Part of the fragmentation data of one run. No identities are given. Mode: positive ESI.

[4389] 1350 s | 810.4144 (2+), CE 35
{665.7946, 5},{666.5466, 15},{680.1440, 62},{680.9236, 14},{722.8070, 16},{736.3386, 40},{737.0302, 100},{788.5118, 16},{793.6542, 7},{802.1104, 64},{803.0977, 5},{1065.4469, 7},{1066.3866, 10},{1164.4604, 19},{1165.4851, 21},{1166.5475, 6},{1221.5215, 7},{1222.5496, 12}

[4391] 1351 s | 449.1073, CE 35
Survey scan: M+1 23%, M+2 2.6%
{287.0587, 100},{288.0962, 11}

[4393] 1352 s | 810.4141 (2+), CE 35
{665.9932, 13},{679.7677, 28},{680.5573, 34},{722.6065, 14},{728.1082, 5},{736.5766, 100},{737.5873, 18},{787.8327, 11},{788.6124, 10},{793.1140, 6},{802.1445, 9},{994.4881, 5},{1065.4954, 9},{1066.4974, 4},{1164.4502, 21},{1165.5177, 14},{1221.5604, 9},{1222.5349, 5}

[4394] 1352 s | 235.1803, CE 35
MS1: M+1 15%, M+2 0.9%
{86.0681, 100},{87.0656, 6}

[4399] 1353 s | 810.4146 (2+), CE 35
{666.0728, 21},{680.0797, 84},{681.1132, 14},{722.3885, 12},{723.1787, 15},{736.3859, 100},{737.1173, 96},{787.8562, 15},{788.6484, 16},{793.2433, 10},{794.0406, 7},{801.7590, 20},{994.3701, 8},{1065.4694, 15},{1164.4368, 31},{1165.4622, 20},{1221.5144, 11},{1222.5520, 9}

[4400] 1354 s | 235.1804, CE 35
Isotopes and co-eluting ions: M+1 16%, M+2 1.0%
{86.0541, 100}

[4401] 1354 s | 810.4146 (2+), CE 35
{665.8818, 12},{666.5651, 11},{680.1167, 77},{681.0809, 10},{722.3438, 8},{723.1358, 15},{736.3432, 64},{737.0220, 100},{788.1002, 22},{793.6290, 9},{802.0011, 82},{994.3755, 6},{1065.4062, 11},{1066.3831, 8},{1164.4910, 27},{1165.5212, 22},{1221.5074, 11},{1222.5610, 8}

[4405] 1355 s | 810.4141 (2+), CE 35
{665.8336, 13},{666.6693, 13},{679.8270, 46},{680.4963, 53},{722.6194, 23},{736.3569, 100},{737.0722, 93},{787.8483, 15},{788.5797, 17},{793.6268, 11},{801.4066, 8},{802.0361, 14},{1065.4319, 13},{1164.4688, 30},{1165.4443, 18},{1166.5757, 8},{1221.5227, 10},{1222.5126, 8}

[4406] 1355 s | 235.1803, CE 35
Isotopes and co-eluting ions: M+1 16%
{86.0453, 100},{87.0490, 6}

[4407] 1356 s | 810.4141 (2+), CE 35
{665.7640, 5},{666.3954, 11},{679.9007, 22},{680.5468, 47},{722.7570, 17},{736.3226, 19},{737.0045, 100},{737.9420, 5},{788.5571, 19},{802.2032, 57},{803.0841, 5},{1065.3655, 7},{1066.4447, 9},{1164.4746, 12},{1165.4431, 21},{1166.5277, 7},{1221.5625, 5},{1222.5562, 10}

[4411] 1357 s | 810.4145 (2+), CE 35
{665.8375, 10},{666.5471, 12},{679.8441, 45},{680.5709, 47},{722.3731, 11},{723.0626, 13},{736.3550, 100},{737.0535, 83},{738.1414, 6},{788.0612, 25},{793.5677, 8},{801.7494, 21},{1065.4783, 13},{1164.4426, 28},{1165.4257, 21},{1166.4148, 7},{1221.4650, 13},{1222.5063, 10}

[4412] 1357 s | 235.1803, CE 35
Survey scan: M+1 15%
{86.0395, 100},{87.0490, 6}

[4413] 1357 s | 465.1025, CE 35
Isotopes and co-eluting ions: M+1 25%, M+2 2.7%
{303.0794, 100}

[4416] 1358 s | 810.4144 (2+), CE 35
{665.9378, 9},{666.6035, 6},{680.0906, 54},{681.1373, 10},{722.6248, 14},{736.5544, 100},{737.5395, 20},{787.8586, 9},{788.6043, 9},{793.4894, 6},{801.7465, 13},{994.4080, 4},{1065.4524, 8},{1066.5182, 5},{1164.4181, 18},{1165.4773, 13},{1221.4897, 8},{1222.5078, 5}

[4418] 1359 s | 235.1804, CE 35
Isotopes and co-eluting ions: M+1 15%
{86.0470, 100},{87.0609, 6}

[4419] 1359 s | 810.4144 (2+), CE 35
{665.8001, 6},{666.5618, 9},{679.8303, 26},{680.5426, 37},{722.6723, 13},{736.6540, 100},{737.5159, 17},{787.7532, 5},{788.4099, 10},{801.5707, 12},{802.2560, 48},{1065.4158, 8},{1066.5173, 7},{1164.4648, 17},{1165.5021, 13},{1166.5348, 6},{1221.4526, 7},{1222.5081, 6}

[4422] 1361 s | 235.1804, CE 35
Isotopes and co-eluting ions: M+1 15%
{86.0384, 100},{87.1242, 6}

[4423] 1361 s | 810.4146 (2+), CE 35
{666.1148, 21},{680.0507, 86},{681.0316, 21},{722.7033, 24},{736.3638, 76},{737.0181, 100},{738.0748, 10},{788.0219, 23},{789.0143, 8},{793.1639, 9},{793.9935, 8},{801.7767, 43},{802.4268, 11},{1065.4534, 14},{1164.4043, 35},{1165.4824, 19},{1221.4758, 12},{1222.5706, 8}

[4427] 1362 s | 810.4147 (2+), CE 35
{666.0886, 11},{679.8359, 27},{680.5809, 35},{722.6967, 16},{727.6548, 4},{736.5820, 100},{737.5466, 20},{788.0936, 15},{793.6483, 6},{802.0267, 11},{1065.4739, 8},{1066.5592, 5},{1164.5068, 19},{1165.4780, 11},{1221.4688, 8},{1222.4993, 5}

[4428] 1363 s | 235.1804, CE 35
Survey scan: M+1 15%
{86.0488, 100}

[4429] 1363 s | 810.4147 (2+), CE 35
{665.7981, 6},{666.5079, 8},{680.0446, 47},{681.0565, 10},{722.6479, 11},{736.5964, 100},{737.5101, 20},{788.1097, 15},{789.0168, 5},{793.1586, 6},{801.7933, 25},{802.5676, 5},{1065.4017, 7},{1066.4497, 5},{1164.5590, 21},{1165.5577, 9},{1221.5300, 8},{1222.5504, 6}

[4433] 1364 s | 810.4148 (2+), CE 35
{666.0771, 12},{680.0719, 56},{681.0511, 12},{722.6371, 12},{736.5689, 100},{737.4401, 18},{738.0541, 6},{788.0651, 16},{788.9441, 5},{801.7870, 27},{802.5555, 7},{994.4388, 5},{1065.4272, 8},{1066.4808, 5},{1164.5314, 21},{1165.5145, 11},{1221.5203, 7},{1222.5273, 6}

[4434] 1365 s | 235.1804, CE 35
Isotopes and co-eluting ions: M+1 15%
{86.0693, 100},{87.0399, 6}

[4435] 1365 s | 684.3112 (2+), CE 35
{618.3339, 100},{639.2500, 20},{639.9045, 4},{657.4337, 6},{910.2341, 9},{1235.4454, 6}

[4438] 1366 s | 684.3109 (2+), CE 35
{569.0873, 6},{618.3235, 100},{618.9671, 77},{639.4572, 33},{640.4030, 6},{657.4626, 8},{910.3064, 9},{911.3767, 5},{1235.4512, 6}

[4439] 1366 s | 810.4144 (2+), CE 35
{666.0412, 14},{679.7728, 31},{680.6227, 31},{722.6014, 15},{736.6028, 100},{737.5750, 17},{788.0332, 15},{793.1854, 5},{801.6839, 13},{1065.5133, 9},{1066.5166, 4},{1164.4590, 17},{1165.4683, 11},{1166.4978, 4},{1221.4567, 7},{1222.5110, 6}

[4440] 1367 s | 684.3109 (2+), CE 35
{617.9475, 6},{618.6495, 100},{639.4915, 23},{640.5333, 4}

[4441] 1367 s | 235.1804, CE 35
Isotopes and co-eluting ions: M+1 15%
{86.0226, 100},{87.0347, 54},{150.9875, 4},{166.0445, 31}

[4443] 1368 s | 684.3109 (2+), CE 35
{618.5119, 100},{619.4841, 11},{639.5076, 20},{657.5153, 5},{910.2316, 5},{1235.3386, 4}

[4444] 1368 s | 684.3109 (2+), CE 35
{618.4465, 100},{619.4463, 20},{639.2121, 13},{640.0276, 15},{910.2339, 5}

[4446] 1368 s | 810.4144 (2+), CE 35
{666.0573, 21},{679.7718, 41},{680.5766, 51},{722.3782, 11},{723.0976, 15},{736.3967, 89},{737.1201, 100},{788.0515, 23},{789.0630, 7},{793.5652, 12},{801.9668, 16},{1065.4408, 13},{1066.4514, 7},{1164.3982, 27},{1165.5278, 18},{1166.5269, 6},{1221.4630, 14},{1222.4854, 8}

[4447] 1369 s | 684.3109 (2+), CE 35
{569.4692, 5},{618.3907, 71},{619.0117, 100},{639.7778, 42},{658.0491, 6},{910.2701, 6},{911.3403, 8},{1236.4120, 6}

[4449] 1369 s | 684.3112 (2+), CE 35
{618.4681, 100},{619.4250, 11},{639.5092, 24},{910.2568, 6}

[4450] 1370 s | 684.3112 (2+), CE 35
{618.2941, 100},{618.9709, 74},{619.9016, 5},{639.5005, 31},{640.4437, 7},{657.4778, 7},{910.2539, 7},{911.3322, 4},{1235.3662, 6}

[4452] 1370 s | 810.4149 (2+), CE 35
{666.0515, 24},{680.0922, 92},{681.1915, 16},{722.6304, 24},{736.2972, 96},{737.0228, 100},{738.0269, 7},{788.0836, 28},{789.1448, 8},{793.3121, 15},{801.7199, 22},{1065.4185, 15},{1066.3903, 9},{1164.4026, 35},{1165.5314, 20},{1166.5233, 8},{1221.4397, 14},{1222.4886, 10}

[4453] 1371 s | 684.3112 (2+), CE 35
{618.6828, 100},{619.4467, 20},{639.6213, 22},{640.3748, 8},{657.9265, 6},{911.2631, 6},{1236.4452, 4}

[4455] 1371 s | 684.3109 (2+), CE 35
{569.0055, 6},{618.2086, 100},{618.9575, 63},{639.2525, 19},{640.0161, 16},{657.5022, 7},{910.1905, 10},{911.3122, 6},{1235.4238, 7}

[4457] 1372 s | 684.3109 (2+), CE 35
{618.2501, 100},{618.9428, 72},{620.0132, 6},{639.4088, 35},{640.4895, 8},{657.5071, 8},{910.2877, 7},{911.3361, 4},{1235.2894, 5}

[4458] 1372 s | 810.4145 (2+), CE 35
{665.8748, 9},{666.5901, 9},{679.7917, 28},{680.5718, 32},{722.6628, 12},{727.9514, 6},{736.5846, 100},{737.5662, 17},{788.1334, 15},{793.1532, 7},{801.7756, 13},{994.4062, 5},{1065.4445, 9},{1066.4846, 5},{1164.4427, 19},{1165.4753, 12},{1166.4989, 5},{1221.5881, 9}

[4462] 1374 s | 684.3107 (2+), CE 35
{618.1196, 100},{619.0045, 59},{639.1472, 22},{639.9514, 14},{657.5496, 7},{910.2815, 8},{911.2217, 4},{1235.4280, 4},{1236.4996, 4}

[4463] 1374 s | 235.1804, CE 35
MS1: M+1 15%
{86.0526, 100},{87.0610, 6}

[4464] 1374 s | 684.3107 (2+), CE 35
{618.5001, 100},{639.4994, 24},{910.2495, 6}

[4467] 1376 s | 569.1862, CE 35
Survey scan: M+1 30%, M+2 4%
{431.0721, 10},{449.0699, 8},{455.0662, 5},{461.0591, 5},{485.1241, 7},{497.0754, 8},{515.0787, 15},{533.1005, 100},{550.9775, 92}

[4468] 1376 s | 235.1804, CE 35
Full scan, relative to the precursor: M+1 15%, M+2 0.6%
{86.0395, 100},{87.1129, 6}

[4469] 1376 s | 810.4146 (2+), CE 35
{665.8510, 9},{666.5748, 10},{679.7921, 27},{680.5634, 37},{722.6998, 14},{736.6553, 100},{737.5068, 15},{788.5173, 14},{793.1207, 4},{801.5811, 10},{802.2189, 49},{994.3974, 5},{1065.4290, 8},{1066.5118, 6},{1164.4609, 20},{1165.4974, 14},{1221.4690, 7},{1222.5359, 7}

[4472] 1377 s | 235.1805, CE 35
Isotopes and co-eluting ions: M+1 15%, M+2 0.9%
{86.0678, 100},{87.0601, 6}

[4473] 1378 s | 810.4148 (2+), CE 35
{666.0616, 15},{680.0463, 48},{681.1387, 12},{722.4875, 8},{723.1597, 8},{736.6378, 100},{737.6495, 19},{788.0771, 16},{789.0629, 4},{793.5464, 6},{801.8190, 28},{802.5081, 6},{994.4534, 5},{1065.4480, 8},{1164.4468, 21},{1165.5005, 12},{1221.4917, 8},{1222.5940, 6}

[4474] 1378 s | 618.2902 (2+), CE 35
{199.1909, 5},{213.0967, 5},{227.0286, 7},{326.1645, 8},{455.6671, 9},{477.3904, 5},{512.3994, 15},{528.0600, 9},{568.9459, 60},{581.1570, 8},{609.2402, 12},{910.2636, 100},{911.2614, 38},{953.4133, 5},{1023.3200, 24},{1024.4545, 7},{1136.4070, 10},{1137.3375, 8}

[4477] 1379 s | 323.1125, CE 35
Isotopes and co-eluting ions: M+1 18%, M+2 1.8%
{103.0435, 8},{131.0213, 100},{305.1392, 14}

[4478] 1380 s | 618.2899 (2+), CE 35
{227.1076, 10},{455.8833, 13},{512.4221, 29},{527.8515, 10},{567.8877, 9},{568.8029, 48},{569.4052, 29},{581.1409, 9},{609.4321, 13},{908.2166, 11},{909.7089, 21},{910.3596, 100},{911.3454, 58},{912.3273, 13},{1023.3613, 26},{1024.3593, 14},{1136.3535, 14},{1137.3142, 10}

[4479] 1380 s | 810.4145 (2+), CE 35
{666.2099, 14},{680.1220, 55},{681.0643, 10},{722.6968, 13},{736.6926, 100},{737.5245, 16},{788.1563, 15},{788.9556, 4},{794.0214, 5},{801.7573, 27},{802.4835, 27},{1065.3920, 7},{1066.4845, 7},{1164.4497, 16},{1165.5254, 14},{1166.5151, 5},{1221.4746, 7},{1222.5779, 7}

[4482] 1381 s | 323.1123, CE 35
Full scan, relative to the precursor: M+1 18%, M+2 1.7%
{103.0306, 7},{131.0505, 100},{305.1523, 11}

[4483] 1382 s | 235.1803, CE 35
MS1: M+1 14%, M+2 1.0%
{86.0357, 100},{87.0612, 6}

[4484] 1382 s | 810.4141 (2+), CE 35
{666.1379, 22},{680.0884, 73},{680.9915, 18},{722.3633, 8},{723.0859, 15},{736.3455, 62},{737.1284, 100},{787.8802, 8},{788.5941, 18},{801.8419, 49},{802.4947, 38},{1065.4182, 10},{1066.4260, 8},{1164.4277, 25},{1165.5298, 21},{1166.5076, 7},{1221.4354, 10},{1222.5386, 10}

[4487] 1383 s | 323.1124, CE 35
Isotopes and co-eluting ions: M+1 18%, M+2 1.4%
{103.0063, 8},{131.0376, 100},{305.0933, 16}

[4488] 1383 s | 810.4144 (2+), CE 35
{666.0886, 21},{680.0657, 81},{681.0770, 21},{722.6183, 24},{736.3768, 100},{737.1463, 98},{788.1132, 27},{789.0632, 8},{793.3151, 7},{802.0317, 44},{994.5007, 7},{1065.3137, 13},{1066.4838, 9},{1164.5039, 34},{1165.5513, 18},{1166.6010, 7},{1221.5571, 14},{1222.5621, 8}

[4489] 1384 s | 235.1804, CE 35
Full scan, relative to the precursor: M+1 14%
{86.0534, 100},{87.0549, 55},{166.0718, 29}

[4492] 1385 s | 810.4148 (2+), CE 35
{665.8411, 7},{666.6047, 8},{679.8464, 28},{680.5634, 27},{722.6143, 13},{736.5884, 100},{737.5425, 16},{787.8790, 8},{788.5341, 7},{793.2270, 6},{801.8007, 13},{1065.3989, 9},{1066.5159, 5},{1164.4592, 20},{1165.5461, 12},{1221.4996, 8},{1222.5431, 6}

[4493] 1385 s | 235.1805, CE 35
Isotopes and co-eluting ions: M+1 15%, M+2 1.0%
{86.0866, 100},{87.1274, 6}

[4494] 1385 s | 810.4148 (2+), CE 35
{666.1115, 13},{680.0579, 48},{681.1658, 9},{722.5692, 12},{736.6118, 100},{737.6423, 18},{788.0616, 13},{789.0144, 5},{793.2299, 5},{794.2072, 4},{801.8138, 26},{802.5387, 8},{1065.4216, 7},{1164.4658, 18},{1165.4873, 10},{1166.5544, 4},{1221.5010, 7},{1222.5468, 5}

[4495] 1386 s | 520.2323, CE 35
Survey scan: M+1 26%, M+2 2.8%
{373.1967, 100},{391.1901, 13},{502.1854, 6}

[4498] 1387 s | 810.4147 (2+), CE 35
{665.8397, 9},{666.5706, 9},{679.8264, 32},{680.5827, 30},{722.4258, 6},{723.1503, 10},{736.5789, 100},{737.5170, 21},{788.2577, 18},{793.5706, 8},{802.0179, 12},{1065.3993, 8},{1066.4647, 5},{1164.4634, 21},{1165.5757, 12},{1166.5084, 5},{1221.4504, 8},{1222.5244, 5}

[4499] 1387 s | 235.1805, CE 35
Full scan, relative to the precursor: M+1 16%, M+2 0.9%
{86.0323, 100},{87.0782, 6}

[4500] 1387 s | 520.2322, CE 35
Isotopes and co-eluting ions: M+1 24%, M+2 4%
{373.1832, 100},{374.3386, 14},{391.0764, 16},{502.1534, 6}

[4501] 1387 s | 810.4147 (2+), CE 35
{666.1628, 15},{679.8441, 26},{680.5508, 41},{722.7698, 14},{736.7075, 100},{737.5336, 17},{787.8083, 6},{788.6058, 12},{793.9499, 5},{801.8463, 35},{802.5012, 27},{1065.5090, 9},{1066.4612, 7},{1164.4894, 18},{1165.4464, 15},{1166.4674, 5},{1221.4985, 9},{1222.5398, 8}

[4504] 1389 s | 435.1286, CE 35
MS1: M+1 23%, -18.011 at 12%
{297.1335, 12},{315.0439, 15},{381.1126, 18},{399.0589, 44},{416.4646, 11},{417.0957, 100}

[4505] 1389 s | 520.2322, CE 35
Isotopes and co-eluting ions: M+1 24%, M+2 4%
{373.1771, 100},{374.2394, 14},{391.0864, 16},{502.1786, 7}

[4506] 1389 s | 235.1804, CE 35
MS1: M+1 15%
{86.0164, 100},{87.0914, 52},{151.0672, 5},{166.1245, 35}

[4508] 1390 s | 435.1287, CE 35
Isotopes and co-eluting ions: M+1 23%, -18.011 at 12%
{297.0786, 11},{314.9935, 13},{381.1044, 13},{399.0412, 38},{417.0354, 100}

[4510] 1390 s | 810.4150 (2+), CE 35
{666.1116, 13},{679.7651, 24},{680.5729, 31},{722.6492, 13},{736.5925, 100},{737.5966, 15},{787.8005, 8},{788.6142, 11},{793.1281, 5},{801.7475, 14},{994.3980, 4},{1065.4111, 8},{1066.4194, 4},{1164.4347, 21},{1165.5042, 12},{1166.4985, 4},{1221.5090, 8}

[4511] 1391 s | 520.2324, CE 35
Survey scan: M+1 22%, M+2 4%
{288.1710, 5},{373.1747, 100},{374.1553, 17},{391.0925, 19},{502.2152, 9}

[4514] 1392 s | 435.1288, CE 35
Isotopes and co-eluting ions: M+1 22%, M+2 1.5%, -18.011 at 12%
{297.1059, 8},{315.0059, 11},{381.0231, 13},{399.0632, 38},{417.0035, 100}

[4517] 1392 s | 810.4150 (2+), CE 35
{665.8143, 13},{666.5394, 14},{680.0889, 89},{681.0279, 18},{722.5717, 24},{736.2767, 100},{736.9216, 77},{737.5452, 27},{787.8365, 18},{788.5698, 16},{793.5193, 9},{801.7612, 21},{994.4290, 8},{1065.4073, 16},{1164.4092, 31},{1165.5006, 22},{1221.5186, 13},{1222.5010, 8}

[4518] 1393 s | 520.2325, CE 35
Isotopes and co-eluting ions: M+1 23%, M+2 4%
{288.2176, 4},{373.1851, 100},{391.0575, 16},{502.2038, 10}

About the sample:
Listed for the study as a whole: Jatropha curcas, blank sample
Mass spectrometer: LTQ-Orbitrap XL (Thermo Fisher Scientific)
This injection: organism: Jatropha curcas; dev stage: stage 2; tissue: fruit; isolate: KDRI2022_SE15_JC0002
Data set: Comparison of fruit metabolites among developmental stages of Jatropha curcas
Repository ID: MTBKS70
